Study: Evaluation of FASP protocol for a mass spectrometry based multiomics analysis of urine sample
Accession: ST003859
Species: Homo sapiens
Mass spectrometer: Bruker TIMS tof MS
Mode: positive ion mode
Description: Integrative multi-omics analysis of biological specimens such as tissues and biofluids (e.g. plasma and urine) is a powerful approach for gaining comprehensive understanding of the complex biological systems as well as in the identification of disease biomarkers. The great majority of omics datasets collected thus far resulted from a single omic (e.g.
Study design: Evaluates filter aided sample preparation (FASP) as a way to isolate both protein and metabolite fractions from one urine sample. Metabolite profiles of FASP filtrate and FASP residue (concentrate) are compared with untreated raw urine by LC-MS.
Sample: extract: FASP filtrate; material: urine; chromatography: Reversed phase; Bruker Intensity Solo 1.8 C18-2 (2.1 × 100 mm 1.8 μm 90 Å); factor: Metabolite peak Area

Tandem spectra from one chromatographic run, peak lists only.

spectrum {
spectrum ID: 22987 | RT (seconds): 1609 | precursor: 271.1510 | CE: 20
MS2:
61.009/100; 120.875/43; 148.955/43; 182.082/43;
241.021/43; 241.939/43; 255.984/43
}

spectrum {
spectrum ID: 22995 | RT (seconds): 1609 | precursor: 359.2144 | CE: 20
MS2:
359.214/100; 61.039/89; 149.909/87; 51.980/20;
52.024/20; 107.111/20; 108.993/20; 141.875/20;
275.019/20; 287.156/20; 311.316/20; 334.848/20
}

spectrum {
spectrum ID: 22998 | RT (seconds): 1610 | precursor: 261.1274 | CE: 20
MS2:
181.047/100; 53.038/85; 261.125/73; 78.101/22;
131.124/22; 213.101/22; 224.902/22
}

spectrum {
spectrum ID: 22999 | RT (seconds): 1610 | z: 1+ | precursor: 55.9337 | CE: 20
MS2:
55.934/100; 40.048/6; 50.145/6
}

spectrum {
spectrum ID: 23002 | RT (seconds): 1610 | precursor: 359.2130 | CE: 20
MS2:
109.098/100; 220.019/92; 45.033/90; 257.969/83;
246.954/82; 208.900/67; 109.026/55; 175.994/48;
199.853/45; 359.216/35; 48.921/15; 184.015/15;
206.007/15; 256.955/15; 295.229/15; 304.718/15;
312.826/15
}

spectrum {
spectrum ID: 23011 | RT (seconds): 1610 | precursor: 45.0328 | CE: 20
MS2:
42.725/100
}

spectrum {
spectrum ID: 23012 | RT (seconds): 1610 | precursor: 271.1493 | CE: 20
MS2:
254.245/100; 100.073/72; 178.919/62; 43.053/42;
231.022/32; 47.914/11; 156.035/11; 228.266/11;
234.899/11
}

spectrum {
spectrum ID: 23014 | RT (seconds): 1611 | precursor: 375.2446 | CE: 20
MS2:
375.244/100; 237.941/10; 249.110/9; 211.973/8;
173.050/8; 311.976/3; 58.915/2; 70.939/2;
81.116/2; 136.006/2; 156.841/2; 182.139/2;
221.895/2; 262.765/2; 267.230/2; 307.699/2;
346.954/2; 348.687/2
}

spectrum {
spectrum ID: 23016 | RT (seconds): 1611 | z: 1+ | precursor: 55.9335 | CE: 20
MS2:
50.632/100
}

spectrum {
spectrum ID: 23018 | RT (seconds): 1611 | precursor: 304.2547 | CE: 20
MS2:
115.051/100; 105.068/94; 168.878/90; 224.948/73;
62.059/65; 165.008/63; 184.967/61; 287.956/59;
101.915/18; 150.945/18; 157.204/18; 255.120/18;
263.783/18; 282.207/18
}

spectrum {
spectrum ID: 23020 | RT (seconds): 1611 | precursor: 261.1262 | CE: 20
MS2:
117.959/100; 261.125/52; 43.892/27; 45.551/27;
79.675/27; 95.823/27; 101.275/27; 127.407/27;
132.065/27; 178.702/27; 209.396/27; 229.527/27;
255.547/27
}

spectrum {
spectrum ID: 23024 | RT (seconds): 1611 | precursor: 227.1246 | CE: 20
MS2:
44.049/100; 47.927/16; 146.815/16; 165.812/16;
179.001/16; 194.181/16; 210.070/16
}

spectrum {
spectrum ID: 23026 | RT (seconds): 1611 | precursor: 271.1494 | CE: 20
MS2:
45.033/100; 135.000/36; 126.925/35; 150.932/32;
148.921/28; 233.052/25; 106.922/20; 113.136/7;
134.883/7; 146.971/7; 211.983/7; 249.984/7
}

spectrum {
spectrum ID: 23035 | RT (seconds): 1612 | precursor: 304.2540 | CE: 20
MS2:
145.030/100; 163.035/91; 227.967/58; 95.069/21;
135.969/21; 210.052/21; 212.262/21; 268.794/21;
285.709/21; 295.791/21; 297.740/21
}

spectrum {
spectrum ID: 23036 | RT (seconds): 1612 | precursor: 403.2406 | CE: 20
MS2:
127.991/100; 281.897/60; 263.961/31; 44.023/26;
80.069/26; 107.985/26; 144.029/26; 156.198/26;
186.153/26; 312.849/26; 318.187/26; 357.291/26
}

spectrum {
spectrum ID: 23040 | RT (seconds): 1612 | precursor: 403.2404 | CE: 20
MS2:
403.242/100; 235.967/19; 298.163/17; 300.218/12;
63.920/5; 69.926/5; 106.021/5; 134.136/5;
140.009/5; 208.106/5; 215.190/5; 218.068/5;
318.725/5; 387.810/5; 393.991/5
}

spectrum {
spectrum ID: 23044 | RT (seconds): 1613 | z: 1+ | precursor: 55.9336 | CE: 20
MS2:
55.934/100; 44.647/8; 47.575/8
}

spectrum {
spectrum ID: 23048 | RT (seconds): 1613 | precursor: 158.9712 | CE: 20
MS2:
56.941/100; 41.783/25; 42.991/25; 72.534/25;
79.701/25; 113.044/25
}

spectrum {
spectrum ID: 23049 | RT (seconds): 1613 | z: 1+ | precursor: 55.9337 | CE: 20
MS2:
55.933/100; 40.527/10; 43.024/10; 44.824/10;
47.187/10
}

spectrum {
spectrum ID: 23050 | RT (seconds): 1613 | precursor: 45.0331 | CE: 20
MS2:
44.107/100
}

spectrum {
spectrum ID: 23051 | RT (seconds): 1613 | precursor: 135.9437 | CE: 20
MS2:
47.625/100; 47.634/100; 55.792/100; 59.135/100;
69.716/100; 76.019/100; 81.507/100; 90.958/100;
97.487/100; 100.173/100; 118.417/100
}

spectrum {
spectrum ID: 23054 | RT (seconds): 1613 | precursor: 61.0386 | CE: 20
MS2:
43.984/100; 42.340/11; 44.418/11; 44.889/11;
48.707/11; 49.412/11; 53.776/11
}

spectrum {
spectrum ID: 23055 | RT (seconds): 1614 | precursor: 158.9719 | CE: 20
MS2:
56.942/100; 61.039/93; 87.012/71; 96.040/16;
100.978/16; 129.162/16; 139.905/16
}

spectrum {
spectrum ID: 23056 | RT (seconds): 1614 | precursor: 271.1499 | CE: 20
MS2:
55.054/100; 223.944/89; 150.926/70; 209.960/59;
248.243/18; 64.011/16; 86.038/16; 105.969/16;
108.103/16; 174.820/16; 184.032/16; 209.032/16
}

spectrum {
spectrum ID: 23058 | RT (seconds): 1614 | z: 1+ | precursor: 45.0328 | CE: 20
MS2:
40.751/100
}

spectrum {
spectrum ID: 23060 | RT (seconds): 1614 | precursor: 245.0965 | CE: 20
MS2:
61.008/100; 58.066/64; 64.008/12; 124.851/12
}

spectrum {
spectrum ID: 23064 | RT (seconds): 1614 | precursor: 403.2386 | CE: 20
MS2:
403.237/100; 78.958/49; 365.905/35; 263.941/31;
83.905/9; 85.015/9; 137.014/9; 169.966/9;
174.073/9; 198.086/9; 241.802/9; 253.836/9;
271.916/9; 350.009/9; 368.187/9; 375.388/9
}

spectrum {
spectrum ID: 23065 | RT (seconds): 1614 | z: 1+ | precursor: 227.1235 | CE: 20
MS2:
45.032/100; 46.037/68; 42.038/15; 81.890/15
}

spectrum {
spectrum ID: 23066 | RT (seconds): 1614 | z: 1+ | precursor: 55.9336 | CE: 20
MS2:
55.933/100; 52.826/12
}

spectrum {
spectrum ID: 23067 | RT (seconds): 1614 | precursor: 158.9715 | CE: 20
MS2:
54.606/100; 55.762/100; 63.331/100; 83.491/100;
99.145/100; 102.533/100
}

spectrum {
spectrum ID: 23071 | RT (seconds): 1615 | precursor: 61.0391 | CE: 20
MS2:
46.236/100
}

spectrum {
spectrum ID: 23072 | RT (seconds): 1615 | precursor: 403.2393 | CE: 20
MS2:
191.860/100; 193.071/83; 193.997/75; 261.985/46;
403.238/31; 324.137/23; 120.134/17; 136.818/17;
158.113/17; 173.079/17; 192.869/17; 301.369/17;
336.313/17; 348.223/17; 367.654/17; 372.859/17;
392.081/17
}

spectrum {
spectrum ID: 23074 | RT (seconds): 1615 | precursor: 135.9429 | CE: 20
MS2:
43.884/100; 49.165/100; 87.443/100; 88.499/100;
96.012/100; 96.299/100; 101.361/100; 105.349/100;
109.483/100
}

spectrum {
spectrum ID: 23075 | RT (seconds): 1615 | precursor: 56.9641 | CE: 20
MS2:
43.139/100; 53.386/100
}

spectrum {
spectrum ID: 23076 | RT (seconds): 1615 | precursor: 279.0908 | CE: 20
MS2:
158.971/100; 135.942/64; 118.943/57; 158.982/41;
160.986/38; 56.941/33; 44.060/31; 100.929/25;
55.934/25; 178.997/22; 56.954/21; 175.975/17;
160.963/11; 178.974/10; 46.979/5; 67.932/5;
83.951/5; 197.222/5; 237.796/5; 267.950/5
}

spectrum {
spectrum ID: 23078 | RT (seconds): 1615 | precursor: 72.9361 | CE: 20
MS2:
55.933/100; 56.933/9; 46.050/4; 47.452/4;
60.196/4
}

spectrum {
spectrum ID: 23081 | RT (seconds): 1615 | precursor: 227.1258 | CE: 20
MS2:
61.038/100; 48.057/16; 50.825/16; 65.457/16;
71.946/16; 79.347/16; 80.533/16; 83.480/16;
88.692/16; 97.449/16; 141.804/16; 159.399/16;
215.647/16
}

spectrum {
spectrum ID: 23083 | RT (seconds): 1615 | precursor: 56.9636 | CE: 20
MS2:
42.307/100; 48.357/100; 50.621/100; 54.226/100
}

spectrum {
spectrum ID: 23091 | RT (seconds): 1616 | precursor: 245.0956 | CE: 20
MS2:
57.070/100; 188.090/91; 212.908/80; 64.970/16;
81.936/16; 133.939/16; 193.918/16; 205.978/16
}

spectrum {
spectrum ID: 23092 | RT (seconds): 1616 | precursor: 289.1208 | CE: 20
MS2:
57.070/100; 113.976/46; 89.939/41; 62.946/27;
186.007/11; 237.210/11; 263.196/11
}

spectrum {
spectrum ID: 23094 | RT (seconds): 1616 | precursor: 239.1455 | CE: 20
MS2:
45.034/100; 44.982/27; 72.936/21; 57.069/18;
42.234/4; 46.153/4; 52.508/4; 52.529/4;
54.613/4; 61.373/4; 68.972/4; 77.225/4;
116.360/4; 168.935/4; 178.614/4; 187.942/4;
224.902/4; 230.671/4
}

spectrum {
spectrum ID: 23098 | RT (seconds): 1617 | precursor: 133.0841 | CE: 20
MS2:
45.381/100; 54.383/100; 56.157/100; 71.193/100;
73.097/100; 76.849/100; 84.875/100; 96.808/100;
123.705/100
}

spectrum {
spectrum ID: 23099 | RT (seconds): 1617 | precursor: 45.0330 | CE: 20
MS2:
45.325/100
}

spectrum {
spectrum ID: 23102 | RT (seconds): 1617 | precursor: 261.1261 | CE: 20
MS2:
261.128/100; 58.070/46; 250.976/36; 154.979/24;
55.933/14; 259.071/8
}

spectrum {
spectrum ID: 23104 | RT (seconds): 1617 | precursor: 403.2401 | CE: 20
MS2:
63.920/100; 75.029/100; 79.892/100; 96.855/100;
182.194/100; 226.262/100; 239.286/100; 249.845/100;
288.265/100; 292.701/100; 383.199/100; 396.231/100
}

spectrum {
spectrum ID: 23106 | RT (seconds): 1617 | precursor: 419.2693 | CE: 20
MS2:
419.275/100; 180.892/76; 62.929/24; 147.074/24;
212.148/24; 227.773/24; 260.023/24; 298.361/24;
306.036/24; 314.697/24; 320.090/24; 349.820/24;
363.264/24; 374.721/24; 379.957/24
}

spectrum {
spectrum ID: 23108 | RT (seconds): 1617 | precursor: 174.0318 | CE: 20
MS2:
40.912/100; 44.721/100; 59.970/100; 61.287/100;
62.879/100; 70.147/100; 75.585/100; 105.504/100;
125.428/100; 146.425/100; 166.460/100
}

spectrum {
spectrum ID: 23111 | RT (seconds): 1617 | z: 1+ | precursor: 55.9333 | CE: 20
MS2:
55.933/100; 40.559/43; 42.956/43
}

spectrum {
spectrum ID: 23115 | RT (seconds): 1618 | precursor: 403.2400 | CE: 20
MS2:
223.856/100; 292.046/65; 40.960/62; 403.240/62;
41.907/14; 48.988/14; 90.898/14; 112.930/14;
122.909/14; 148.955/14; 165.925/14; 194.775/14;
197.131/14; 207.146/14; 242.984/14; 258.970/14;
279.116/14; 297.735/14; 311.338/14; 343.337/14;
344.123/14; 383.396/14
}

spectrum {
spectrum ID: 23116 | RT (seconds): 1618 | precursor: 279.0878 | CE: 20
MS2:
160.989/100; 41.037/63; 177.993/59; 56.942/57;
160.962/49; 55.937/45; 135.944/45; 279.086/43;
90.945/41; 172.016/41; 208.107/38; 67.054/36;
71.951/35; 158.971/34; 178.997/33; 71.961/28;
100.975/26; 159.945/24; 71.045/8; 163.087/8;
255.876/8
}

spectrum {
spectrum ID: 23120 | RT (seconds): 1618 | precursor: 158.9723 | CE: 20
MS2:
136.950/100; 55.934/85; 56.943/57; 54.937/43;
46.933/15; 117.066/15
}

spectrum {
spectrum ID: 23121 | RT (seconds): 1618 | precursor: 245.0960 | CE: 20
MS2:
157.894/100; 130.976/72; 226.248/24; 56.035/20;
128.018/20; 132.047/20; 155.863/20
}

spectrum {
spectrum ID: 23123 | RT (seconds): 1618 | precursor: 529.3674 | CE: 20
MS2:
409.733/100; 398.771/97; 256.903/73; 70.052/30;
96.123/30; 123.073/30; 148.894/30; 167.093/30;
220.848/30; 235.188/30; 260.259/30; 276.993/30;
283.021/30; 297.881/30; 302.128/30; 312.115/30;
313.989/30; 358.148/30; 383.421/30; 463.003/30;
500.023/30
}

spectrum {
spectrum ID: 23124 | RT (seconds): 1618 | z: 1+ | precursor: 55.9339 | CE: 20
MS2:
47.106/100; 53.260/100
}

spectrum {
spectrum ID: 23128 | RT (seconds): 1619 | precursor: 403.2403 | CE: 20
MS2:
403.242/100; 126.982/66; 41.940/19; 74.977/19;
76.916/19; 118.044/19; 125.090/19; 177.009/19;
185.947/19; 192.921/19; 232.815/19; 251.084/19;
256.306/19; 261.241/19; 273.078/19; 341.841/19;
345.203/19
}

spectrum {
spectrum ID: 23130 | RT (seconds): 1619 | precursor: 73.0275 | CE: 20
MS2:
55.933/100; 41.387/9; 42.701/9; 47.697/9;
50.968/9; 54.004/9
}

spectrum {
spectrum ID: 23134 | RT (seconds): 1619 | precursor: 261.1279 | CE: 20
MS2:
261.124/100; 56.966/54; 42.034/37; 159.945/36;
146.974/34; 201.038/33; 142.977/28; 54.946/24;
242.247/22; 42.019/7; 70.013/7; 136.887/7;
227.246/7
}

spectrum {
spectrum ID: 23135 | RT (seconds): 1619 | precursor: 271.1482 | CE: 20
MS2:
185.963/100; 210.876/94; 55.934/86; 107.929/60;
70.927/26; 187.855/26; 216.215/26
}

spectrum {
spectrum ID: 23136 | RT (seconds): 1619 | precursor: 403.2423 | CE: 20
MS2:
82.944/100; 403.242/100; 283.147/79; 361.881/79;
55.053/21; 68.972/21; 173.927/21; 179.809/21;
201.842/21; 203.090/21; 208.220/21; 227.000/21;
239.150/21; 283.958/21; 345.390/21
}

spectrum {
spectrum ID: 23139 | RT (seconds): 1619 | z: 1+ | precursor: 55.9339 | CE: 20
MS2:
55.933/100
}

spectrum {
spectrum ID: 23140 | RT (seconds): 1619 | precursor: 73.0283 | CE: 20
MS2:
41.907/100; 42.888/100; 47.530/100; 49.517/100;
68.378/100
}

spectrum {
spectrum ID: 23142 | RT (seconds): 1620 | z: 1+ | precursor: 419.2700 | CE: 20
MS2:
272.915/100; 178.982/81; 81.910/17; 240.864/17;
254.182/17; 265.813/17; 300.840/17; 302.098/17;
304.367/17; 327.005/17; 334.839/17; 345.226/17
}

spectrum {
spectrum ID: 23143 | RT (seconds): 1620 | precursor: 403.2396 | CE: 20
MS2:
43.054/100; 130.911/73; 403.240/29; 182.789/22;
152.972/20; 190.150/20; 225.919/20; 243.178/20;
259.294/20; 303.197/20; 342.335/20; 398.270/20
}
